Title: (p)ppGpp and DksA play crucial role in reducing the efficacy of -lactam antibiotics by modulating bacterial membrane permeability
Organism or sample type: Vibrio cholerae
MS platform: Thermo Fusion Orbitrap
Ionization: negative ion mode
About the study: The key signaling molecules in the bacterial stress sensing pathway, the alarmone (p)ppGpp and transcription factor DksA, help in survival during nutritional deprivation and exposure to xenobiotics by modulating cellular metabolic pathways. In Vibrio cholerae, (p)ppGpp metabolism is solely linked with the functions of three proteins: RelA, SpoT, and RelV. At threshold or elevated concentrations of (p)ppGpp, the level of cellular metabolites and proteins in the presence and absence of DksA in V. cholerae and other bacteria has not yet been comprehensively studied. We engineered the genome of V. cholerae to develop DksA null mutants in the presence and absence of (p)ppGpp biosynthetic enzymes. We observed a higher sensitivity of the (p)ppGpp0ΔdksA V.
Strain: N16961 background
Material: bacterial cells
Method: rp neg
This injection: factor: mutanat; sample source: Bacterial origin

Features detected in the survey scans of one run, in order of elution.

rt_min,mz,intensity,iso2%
4.21,223.9022,3.5e3,-
4.21,413.8814,3.1e3,-
4.21,579.8407,3.1e3,-
4.21,164.0352,2.4e3,-
4.24,588.6562,2.2e4,-
4.24,560.1452,1.2e4,-
4.24,349.9123,3.6e3,-
4.24,560.6471,3.6e3,-
4.24,191.9306,3.3e3,-
4.24,151.0399,2.8e3,-
4.27,91.0138,1.5e4,-
4.27,171.1026,4.8e3,-
4.27,548.6556,4.8e3,-
4.27,118.9324,4.0e3,-
4.27,214.9534,3.6e3,-
4.27,291.8837,3.4e3,-
4.27,201.1132,3.3e3,-
4.27,385.8677,2.9e3,-
4.27,313.8807,2.9e3,-
4.30,126.8808,4.4e3,-
4.30,468.8969,4.2e3,-
4.30,140.0351,4.0e3,-
4.30,159.0073,3.9e3,-
4.30,141.0190,3.3e3,-
4.33,617.6460,1.8e4,-
4.33,164.8360,1.6e4,-
4.33,633.1107,1.4e4,-
4.33,317.8306,1.1e4,-
4.33,628.6371,9.8e3,-
4.33,614.6386,7.6e3,-
4.33,607.6434,7.3e3,-
4.33,621.1220,6.1e3,-
4.33,257.9549,3.3e3,-
4.33,186.8975,3.0e3,-
4.33,158.8466,2.7e3,-
4.36,136.8628,1.0e4,-
4.36,185.8657,4.7e3,-
4.36,408.8872,3.1e3,-
4.36,117.9357,2.8e3,-
4.39,315.8335,1.3e4,-
4.39,123.0086,7.3e3,-
4.39,149.0242,5.0e3,-
4.39,595.1653,4.6e3,-
4.39,173.0455,4.3e3,-
4.39,222.9499,3.8e3,-
4.39,165.8944,3.4e3,-
4.39,398.8867,3.1e3,-
4.42,393.8499,4.0e3,-
4.42,413.8816,3.9e3,-
4.42,187.8632,3.4e3,-
4.42,187.0612,3.0e3,-
4.42,153.8684,3.0e3,-
4.45,90.9929,1.7e4,-
4.45,238.9371,7.8e3,-
4.45,173.1182,5.1e3,-
4.45,334.8804,4.2e3,-
4.45,183.0663,3.2e3,-
4.45,543.8251,3.1e3,-
4.48,610.6299,1.8e4,-
4.48,123.0279,4.9e3,-
4.48,249.9050,3.6e3,-
4.51,327.8594,6.8e3,-
4.51,438.8739,4.6e3,-
4.51,269.8380,4.2e3,-
4.51,227.9670,3.6e3,-
4.51,343.9062,3.2e3,-
4.51,158.0458,3.2e3,-
4.51,440.8895,3.1e3,-
4.51,246.8645,2.8e3,-
4.54,208.9366,9.5e3,-
4.54,90.7730,7.5e3,-
4.54,585.1770,4.6e3,-
4.54,313.9380,3.8e3,-
4.54,191.0137,3.2e3,-
4.54,261.8134,3.1e3,-
4.54,143.8650,3.0e3,-
4.54,185.1183,2.4e3,-
4.56,387.8759,4.8e3,-
4.56,528.8433,4.8e3,-
4.56,174.8287,4.5e3,-
4.56,92.0097,3.9e3,-
4.56,214.9534,3.3e3,-
4.56,182.9546,3.2e3,-
4.56,168.9489,3.1e3,-
4.59,85.0293,3.8e3,-
4.59,196.9439,3.5e3,-
4.59,433.8749,3.0e3,-
4.59,650.8684,3.0e3,-
4.59,182.9000,2.8e3,-
4.62,409.0064,1.2e4,-
4.62,332.9221,5.4e3,-
4.62,525.1284,4.9e3,-
4.62,280.9383,3.2e3,-
4.62,485.8873,3.2e3,-
4.62,136.8929,3.0e3,-
4.65,511.8531,7.7e3,-
4.65,125.0242,3.1e3,-
4.65,400.9096,2.7e3,-
4.68,201.8893,6.0e3,-
4.68,222.9494,3.8e3,-
